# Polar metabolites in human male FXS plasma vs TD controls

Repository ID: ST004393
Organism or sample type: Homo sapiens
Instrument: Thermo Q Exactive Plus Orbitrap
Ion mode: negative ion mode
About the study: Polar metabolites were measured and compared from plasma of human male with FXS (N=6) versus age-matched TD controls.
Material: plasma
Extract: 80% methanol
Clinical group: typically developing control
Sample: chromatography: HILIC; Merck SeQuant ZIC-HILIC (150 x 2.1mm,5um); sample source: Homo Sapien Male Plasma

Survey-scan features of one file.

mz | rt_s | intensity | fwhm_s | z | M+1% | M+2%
192.087 | 308 | 8.5e5 | 43 | - | - | -
135.030 | 308 | 8.2e5 | 17 | - | - | -
173.957 | 308 | 6.9e5 | 21 | 1 | 17 | -
270.976 | 308 | 5.9e5 | 9 | - | - | -
152.001 | 308 | 4.3e5 | 46 | - | - | -
288.986 | 308 | 3.4e5 | 9 | - | - | -
186.045 | 308 | 3.3e5 | 11 | - | - | -
172.097 | 308 | 2.6e5 | 20 | - | - | -
233.924 | 308 | 2.3e5 | 20 | - | - | -
284.063 | 308 | 2.2e5 | 9 | - | - | -
89.050 | 308 | 2.0e5 | 21 | - | - | -
156.943 | 308 | 2.0e5 | 21 | - | - | -
286.912 | 308 | 1.6e5 | 16 | - | - | -
234.921 | 308 | 1.5e5 | 19 | - | - | -
192.997 | 308 | 1.5e5 | 9 | - | - | -
148.990 | 308 | 1.1e5 | 11 | - | - | -
310.902 | 308 | 2.9e5 | 19 | - | - | -
569.134 | 308 | 9.8e4 | 11 | 1 | 29 | -
91.027 | 309 | 5.3e5 | 17 | - | - | -
88.996 | 309 | 2.4e5 | 16 | - | - | -
194.939 | 309 | 2.2e5 | 23 | - | - | -
269.979 | 309 | 1.4e5 | 10 | - | - | -
89.005 | 309 | 1.4e5 | 9 | - | - | -
271.975 | 309 | 8.7e4 | 7 | - | - | -
220.083 | 309 | 7.8e4 | 4 | - | - | -
253.120 | 309 | 7.5e4 | 24 | - | - | -
221.012 | 310 | 2.8e5 | 9 | 1 | 4 | -
301.057 | 310 | 2.2e5 | 11 | 1 | 13 | -
190.050 | 310 | 1.1e5 | 14 | - | - | -
284.565 | 310 | 8.6e4 | 7 | - | - | -
194.045 | 312 | 7.0e5 | 14 | - | - | -
146.045 | 312 | 1.7e5 | 17 | - | - | -
176.046 | 312 | 1.4e5 | 63 | - | - | -
150.055 | 312 | 9.1e4 | 23 | - | - | -
99.044 | 312 | 8.4e4 | 43 | - | - | -
76.003 | 313 | 2.3e5 | 6 | - | - | -
199.073 | 313 | 2.1e5 | 70 | - | - | -
100.003 | 313 | 1.8e5 | 19 | - | - | -
304.053 | 313 | 1.7e5 | 10 | 1 | 8 | -
97.003 | 313 | 1.5e5 | 4 | - | - | -
115.029 | 313 | 1.4e5 | 13 | - | - | -
180.077 | 313 | 1.1e5 | 6 | - | - | -
178.073 | 313 | 1.0e5 | 10 | - | - | -
143.070 | 313 | 1.0e5 | 58 | - | - | -
201.089 | 313 | 9.7e4 | 9 | - | - | -
79.956 | 313 | 9.3e4 | 13 | - | - | -
104.024 | 313 | 8.9e4 | 7 | - | - | -
212.057 | 313 | 8.4e4 | 7 | - | - | -
218.104 | 313 | 8.2e4 | 9 | - | - | -
238.084 | 313 | 7.6e4 | 4 | - | - | -
165.040 | 313 | 7.2e4 | 9 | - | - | -
144.044 | 315 | 1.5e5 | 26 | - | - | -
165.066 | 315 | 8.6e4 | 23 | - | - | -
80.964 | 316 | 6.7e5 | 11 | - | - | -
204.981 | 316 | 4.7e5 | 39 | - | - | -
267.110 | 316 | 1.7e5 | 24 | - | - | -
137.023 | 316 | 1.0e5 | 23 | - | - | -
149.993 | 316 | 8.5e4 | 20 | - | - | -
137.071 | 316 | 6.9e4 | 6 | - | - | -
235.953 | 318 | 7.1e5 | 17 | - | - | -
130.091 | 318 | 1.1e5 | 9 | - | - | -
215.064 | 318 | 7.6e4 | 9 | - | - | -
313.931 | 319 | 6.6e5 | 20 | - | - | -
209.949 | 319 | 2.6e5 | 9 | - | - | -
404.105 | 319 | 9.9e4 | 14 | 1 | 11 | -
105.018 | 319 | 7.3e4 | 14 | - | - | -
315.928 | 319 | 7.2e4 | 19 | - | - | -
131.083 | 320 | 9.1e4 | 9 | - | - | -
126.027 | 320 | 8.7e4 | 17 | - | - | -
137.103 | 322 | 4.3e5 | 36 | - | - | -
89.013 | 322 | 2.2e5 | 37 | - | - | -
391.909 | 322 | 1.4e5 | 20 | - | - | -
314.931 | 322 | 1.0e5 | 19 | - | - | -
89.036 | 322 | 1.0e5 | 24 | - | - | -
174.022 | 322 | 7.1e4 | 17 | - | - | -
122.071 | 323 | 3.1e5 | 21 | - | - | -
130.091 | 323 | 1.1e5 | 14 | - | - | -
142.086 | 323 | 9.1e4 | 14 | - | - | -
244.032 | 323 | 8.4e4 | 13 | - | - | -
94.003 | 325 | 3.1e5 | 9 | - | - | -
76.003 | 325 | 2.6e5 | 7 | - | - | -
146.054 | 325 | 2.5e5 | 37 | - | - | -
165.077 | 325 | 2.2e5 | 78 | - | - | -
176.057 | 325 | 1.5e5 | 20 | - | - | -
224.094 | 325 | 1.5e5 | 8 | - | - | -
182.046 | 325 | 1.4e5 | 17 | - | - | -
151.061 | 325 | 1.3e5 | 16 | - | - | -
251.105 | 325 | 1.2e5 | 42 | - | - | -
197.082 | 325 | 1.2e5 | 23 | - | - | -
180.077 | 325 | 9.7e4 | 11 | - | - | -
121.003 | 325 | 9.0e4 | 14 | - | - | -
93.044 | 325 | 8.7e4 | 7 | - | - | -
132.090 | 325 | 8.3e4 | 13 | - | - | -
96.044 | 325 | 7.6e4 | 14 | - | - | -
123.901 | 326 | 4.6e5 | 6 | - | - | -
306.058 | 326 | 2.0e5 | 4 | - | - | -
136.039 | 326 | 9.9e4 | 68 | - | - | -
152.034 | 326 | 8.0e4 | 20 | - | - | -
222.992 | 326 | 7.5e4 | 13 | - | - | -
139.039 | 326 | 7.1e4 | 11 | - | - | -
